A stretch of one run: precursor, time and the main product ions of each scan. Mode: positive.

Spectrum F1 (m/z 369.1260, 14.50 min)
m/z intensity
151.075 100
149.023 28
135.044 24
152.079 11
173.059 9
339.119 8
123.043 7
203.070 7
369.130 7
143.049 7
145.069 6
151.034 5
201.053 4
165.055 4
150.024 4
340.123 3
221.060 3
298.777 3
177.051 3

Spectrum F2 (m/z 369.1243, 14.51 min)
m/z intensity
151.076 100
149.023 34
152.077 19
135.046 17
339.121 12
203.071 8
201.055 7
143.049 6
123.046 6
145.064 5
173.066 5
136.050 5
369.124 4
145.105 4
150.028 4
340.129 4
165.051 4
205.071 3

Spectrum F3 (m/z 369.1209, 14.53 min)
m/z intensity
151.075 100
149.023 30
135.045 18
152.078 11
173.061 11
201.061 6
143.050 5
339.102 4
204.069 4
165.061 4
203.073 4
150.028 3
123.037 3

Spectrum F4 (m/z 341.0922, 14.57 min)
m/z intensity
123.045 100
135.050 21
149.026 19
124.048 8
150.082 8
111.943 5

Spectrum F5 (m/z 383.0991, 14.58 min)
m/z intensity
135.044 100
149.023 33
179.034 18
165.055 15
137.064 12
167.070 12
173.064 10
203.070 8
192.037 7
353.101 6
166.057 5
136.047 5
181.052 5
135.118 5

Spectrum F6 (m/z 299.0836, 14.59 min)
m/z intensity
284.068 100
199.066 38
256.068 36
147.124 35

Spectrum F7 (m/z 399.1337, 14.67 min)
m/z intensity
181.086 100
135.043 40
201.054 35
149.023 20
173.058 20
143.049 18
399.136 16
369.136 14
203.067 10
151.074 8
179.030 8
150.023 8
195.069 8
182.085 7
338.111 6
165.056 6
136.048 6
202.051 6
115.053 6
145.062 6

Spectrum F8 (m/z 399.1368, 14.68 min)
m/z intensity
181.086 100
135.043 43
201.055 30
173.063 29
149.027 20
143.050 13
203.076 10
151.073 9
369.146 7
219.101 7
182.091 7
202.054 5
182.134 5
338.110 5
370.148 4
150.023 4
183.099 3
341.195 3
144.051 3
168.088 3
115.053 3

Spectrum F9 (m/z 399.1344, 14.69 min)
m/z intensity
181.085 100
201.053 30
173.062 22
149.022 19
135.046 17
143.052 17
136.046 11
202.061 10
369.129 10
151.080 9
182.088 8
195.066 6
203.069 5
144.057 5
308.100 4
165.052 4
338.124 4
370.142 3
150.026 3
182.186 3

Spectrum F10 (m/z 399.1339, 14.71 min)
m/z intensity
181.086 100
201.053 31
135.045 24
149.022 21
143.048 20
173.060 17
182.091 9
399.137 8
115.053 7
369.130 7
203.072 6
195.068 6
338.114 5
151.078 5
249.108 4
202.057 4
179.035 3
67.061 3

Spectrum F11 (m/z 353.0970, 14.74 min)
m/z intensity
135.044 100
149.026 14
323.091 11
136.047 9
137.059 6
203.070 5

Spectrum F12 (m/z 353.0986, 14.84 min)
m/z intensity
135.044 100
149.023 21
136.047 10
353.102 7
323.096 5
137.058 4

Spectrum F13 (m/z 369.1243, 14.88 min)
m/z intensity
151.074 100
149.023 54
135.042 23
152.076 17
339.122 10
173.056 10
123.041 8
165.052 8
151.036 8
151.135 7
201.053 6
166.066 5
203.069 5
179.031 5
335.123 5
311.158 4
143.039 4
307.096 4

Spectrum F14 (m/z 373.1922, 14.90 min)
m/z intensity
257.118 100
213.130 46
239.112 21
258.118 12
149.024 9
317.133 9
214.127 8
217.112 7
268.191 7
151.040 7
151.072 6
135.042 6
221.176 5

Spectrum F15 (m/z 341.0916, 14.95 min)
m/z intensity
123.044 100
149.023 20
124.046 11
135.048 9
203.076 8
189.048 6
173.059 6

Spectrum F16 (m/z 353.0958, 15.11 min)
m/z intensity
135.044 100
149.027 14
323.094 11
137.058 8
136.047 6
173.062 6
203.068 4
353.096 3

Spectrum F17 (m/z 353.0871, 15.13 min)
m/z intensity
135.045 100
149.026 15
323.089 11
137.058 8
136.047 7
173.058 5

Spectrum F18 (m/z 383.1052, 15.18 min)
m/z intensity
135.044 100
179.033 16
165.056 14
353.093 10
136.048 7
167.076 7
149.024 6
203.079 6
173.061 5
137.052 4
166.055 4
201.054 4
313.201 3
137.098 3

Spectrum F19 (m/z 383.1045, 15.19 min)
m/z intensity
135.045 100
165.058 14
136.046 13
179.038 12
149.023 10
203.067 8
353.104 8
137.057 4
173.056 4
143.054 4
203.099 3
166.055 3
107.043 3

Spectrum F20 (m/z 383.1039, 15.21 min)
m/z intensity
135.045 100
179.034 16
165.055 14
149.024 11
137.058 10
353.104 8
136.049 7
233.082 6
173.060 6
167.078 4
203.070 4
131.054 3
201.050 3
354.103 3

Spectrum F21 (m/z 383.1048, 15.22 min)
m/z intensity
135.044 100
149.024 12
353.100 11
179.031 10
165.055 10
383.110 8
137.059 5
203.073 5
233.083 4
136.049 3
166.061 3

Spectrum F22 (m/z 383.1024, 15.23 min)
m/z intensity
135.044 100
149.024 15
136.046 15
179.034 14
165.054 11
353.111 7
137.063 7
203.075 6
201.059 5
233.078 4

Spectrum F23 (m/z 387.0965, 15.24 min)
m/z intensity
149.022 100
150.024 12
137.056 10
221.083 8
135.048 6
355.114 6
138.061 5
167.068 5
203.075 4
136.047 4
167.036 3

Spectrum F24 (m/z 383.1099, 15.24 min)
m/z intensity
135.045 100
149.026 22
165.055 22
136.048 15
179.037 12
353.109 10
383.111 9
233.079 8
203.063 6
167.069 6
137.062 5
354.099 5
191.109 5
201.055 4
355.109 4
97.070 4
220.182 4
131.046 3

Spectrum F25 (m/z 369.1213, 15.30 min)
m/z intensity
151.076 100
149.024 39
135.047 28
152.078 15
150.026 9
339.111 9
165.056 9
201.059 7
189.054 5
173.056 5
174.049 5
151.042 5
289.065 5
189.108 5
123.039 4
203.066 4
83.088 4
255.071 3

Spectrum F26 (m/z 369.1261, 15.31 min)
m/z intensity
151.076 100
149.022 33
135.048 21
339.117 9
136.051 7
173.059 7
203.067 6
277.226 6
165.061 4
143.050 4
189.048 4
161.060 3
108.055 3
190.096 3
152.085 3

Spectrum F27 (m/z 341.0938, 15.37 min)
m/z intensity
123.043 100
149.024 15
135.045 11
124.048 7
311.089 6
201.060 5
187.034 4
173.063 4

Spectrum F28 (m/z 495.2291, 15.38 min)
m/z intensity
191.071 100
205.091 20
163.038 19
192.075 13
203.072 12
177.057 10
189.059 8
297.174 8
245.125 7
259.128 7
231.098 7
147.080 6
206.096 5
69.071 5
315.193 5
217.089 5
273.144 5
271.199 4
231.164 4
316.191 4
219.100 4
161.091 3
204.069 3

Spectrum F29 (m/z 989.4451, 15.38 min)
m/z intensity
315.197 100
191.073 20
316.196 13
495.233 7
163.039 5
164.039 5
205.083 4
177.060 4
297.185 4
317.205 4
192.072 4

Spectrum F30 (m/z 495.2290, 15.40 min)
m/z intensity
191.071 100
205.085 24
192.072 15
163.040 12
177.053 9
203.073 8
231.097 8
315.197 7
147.080 6
69.070 6
206.086 5
245.123 5
259.131 5
217.088 5
247.134 5
231.134 4
111.115 4
189.058 3
131.082 3
123.118 3

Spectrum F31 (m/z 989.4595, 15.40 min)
m/z intensity
315.194 100
191.070 30
316.200 20
205.083 12
163.040 7
495.241 7
192.097 6
203.075 4
219.129 4
271.194 4
477.230 4
245.117 3
192.073 3
496.250 3
313.215 3

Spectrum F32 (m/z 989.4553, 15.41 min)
m/z intensity
315.193 100
191.069 45
316.197 25
495.234 12
163.043 8
205.083 8
192.069 7
259.132 6
496.269 5
477.228 4
422.961 4
177.053 3
245.116 3
189.050 3

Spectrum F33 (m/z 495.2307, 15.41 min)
m/z intensity
191.071 100
205.087 18
163.041 16
245.115 14
315.195 13
147.080 11
192.073 10
69.071 9
177.054 9
189.053 7
217.081 7
259.134 6
231.110 6
247.135 6
203.072 6
246.145 5
297.187 5
273.148 4
298.180 4
187.111 3
97.105 3
173.092 3
272.210 3
161.095 3
173.059 3
111.117 3

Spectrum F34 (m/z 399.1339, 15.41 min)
m/z intensity
181.089 100
151.075 33
135.043 32
143.046 25
201.052 24
149.022 22
173.057 19
369.132 18
195.066 14
399.138 10
165.051 9
203.070 7
182.087 7
338.120 6
152.075 5
189.064 5
115.058 5
131.039 4

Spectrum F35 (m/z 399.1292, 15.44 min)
m/z intensity
181.086 100
135.043 48
201.055 46
149.021 27
143.052 23
173.059 20
203.073 15
369.132 14
182.089 13
195.060 10
151.078 8
370.136 8
231.077 7
165.053 6
338.122 6
174.066 6
370.048 5
202.054 5
195.137 4
340.121 4
320.111 4

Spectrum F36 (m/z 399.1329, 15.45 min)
m/z intensity
181.086 100
201.055 27
149.025 23
135.043 22
173.059 20
369.139 14
143.051 12
182.092 12
151.074 7
165.052 7
203.067 6
195.062 6
202.061 6
136.046 5
109.057 4
174.068 4
115.055 4
179.024 3
179.058 3

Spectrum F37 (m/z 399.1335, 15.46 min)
m/z intensity
181.084 100
201.055 28
149.023 25
173.056 19
135.045 18
143.048 16
182.089 12
202.057 9
151.072 8
369.139 7
195.067 6
81.030 6
165.056 5
338.116 5
370.131 5
151.042 4
174.061 4
177.055 3
67.050 3
116.983 3
149.072 3

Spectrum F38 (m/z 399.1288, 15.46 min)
m/z intensity
181.086 100
201.055 32
135.044 27
149.024 21
173.061 19
143.050 14
369.132 12
151.072 10
182.087 9
203.065 9
195.064 8
179.031 7
115.056 6
148.052 4
202.059 4
233.096 4
147.049 4
247.113 4
150.025 3
189.082 3

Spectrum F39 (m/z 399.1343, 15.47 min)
m/z intensity
181.086 100
201.055 27
135.044 24
173.058 20
149.022 17
182.089 17
195.067 12
203.069 11
143.053 10
369.137 9
179.038 7
338.121 6
144.051 5
148.045 4
115.054 4
175.067 4
192.067 4
167.085 4
309.154 3

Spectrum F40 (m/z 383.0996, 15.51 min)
m/z intensity
135.044 100
149.025 20
165.055 16
353.102 12
179.034 11
167.078 9
137.059 9
173.066 6
203.065 5
131.048 5
233.083 4
135.125 4
136.049 4
122.031 4
161.058 3
321.129 3
201.058 3
220.067 3
320.977 3

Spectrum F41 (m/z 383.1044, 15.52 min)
m/z intensity
135.044 100
165.056 19
167.072 15
353.098 14
149.023 10
179.034 10
137.057 7
383.107 7
136.053 6
354.100 5
203.064 5
233.084 5
235.075 4
173.062 4
143.052 3
166.064 3
179.111 3
147.054 3

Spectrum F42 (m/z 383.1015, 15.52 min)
m/z intensity
135.043 100
149.023 16
137.058 14
165.052 13
179.032 13
167.073 12
353.095 9
201.053 7
173.062 6
145.069 5
203.094 5
203.071 5
151.038 5
355.114 5
115.051 4
354.121 4
136.053 4
161.068 4
231.066 4
247.064 3
233.070 3
131.065 3

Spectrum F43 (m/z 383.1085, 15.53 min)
m/z intensity
135.044 100
149.023 24
165.056 18
167.073 14
179.035 13
137.058 10
136.046 10
173.056 10
383.107 8
151.036 7
353.106 7
233.075 6
203.072 5
87.007 4
144.058 4
355.109 4
143.051 3
201.052 3
295.073 3

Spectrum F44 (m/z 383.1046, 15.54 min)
m/z intensity
135.044 100
167.070 24
137.059 21
179.031 21
165.054 17
149.026 14
353.102 12
355.118 8
233.077 7
143.047 6
136.047 6
173.061 6
161.059 5
189.052 5
367.849 5
180.032 5
201.047 5
237.041 4
203.073 4
261.022 4
231.062 3
151.053 3

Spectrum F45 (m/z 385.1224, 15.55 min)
m/z intensity
135.044 100
137.061 62
167.069 57
149.025 27
179.033 25
165.056 19
173.062 15
136.048 15
201.058 15
355.115 12
143.053 11
353.122 11
203.070 10
219.068 9
204.071 8
205.084 8
310.063 6
383.130 5
304.036 5
166.055 5
365.096 5
174.070 5
354.100 5
231.062 5
138.063 5
180.038 4
191.051 4
218.038 4

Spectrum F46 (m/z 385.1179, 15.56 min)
m/z intensity
137.060 100
135.044 98
167.069 73
165.055 40
201.055 36
149.021 34
179.034 26
173.060 22
355.109 19
385.121 15
203.067 13
166.056 13
234.081 12
138.064 12
136.045 10
233.084 8
143.050 8
353.100 7
151.036 7
170.091 7
308.104 7
247.076 6
231.063 6
383.108 6
297.102 6
219.061 6
180.035 5

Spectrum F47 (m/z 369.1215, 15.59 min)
m/z intensity
151.076 100
149.026 44
135.046 21
152.078 14
201.053 10
339.102 9
340.120 8
150.041 8
165.050 7
293.085 6
108.083 6
117.074 5

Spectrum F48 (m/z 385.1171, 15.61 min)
m/z intensity
137.059 100
135.045 52
167.071 28
179.033 21
165.056 18
149.025 16
355.114 14
138.061 12
136.049 12
203.071 11
173.057 9
201.053 9
356.116 6
143.050 5
233.081 5
219.061 5
180.056 4
231.099 4
94.041 4

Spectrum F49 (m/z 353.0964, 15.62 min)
m/z intensity
135.045 100
149.023 17
136.048 13
323.092 7
137.060 7
353.099 5
143.045 5
201.053 4
203.064 4
150.034 4

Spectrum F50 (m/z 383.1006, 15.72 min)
m/z intensity
135.044 100
165.056 24
179.033 17
149.024 15
167.071 15
136.047 14
353.104 14
201.055 12
137.061 11
355.120 8
383.104 7
143.048 5
355.188 5
234.083 4
180.039 4
173.077 4
151.036 3

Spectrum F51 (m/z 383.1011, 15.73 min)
m/z intensity
135.044 100
165.052 24
179.033 21
137.058 17
149.024 11
136.050 11
167.073 10
353.103 9
173.060 8
233.084 4
354.097 3
203.072 3
355.124 3
159.118 3
151.053 3

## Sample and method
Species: Eremophila calorhabdos
Instrument: micrOTOF-Q II
Material: leaf extract
Setting: eremean
Phylogenetic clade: h14
Title: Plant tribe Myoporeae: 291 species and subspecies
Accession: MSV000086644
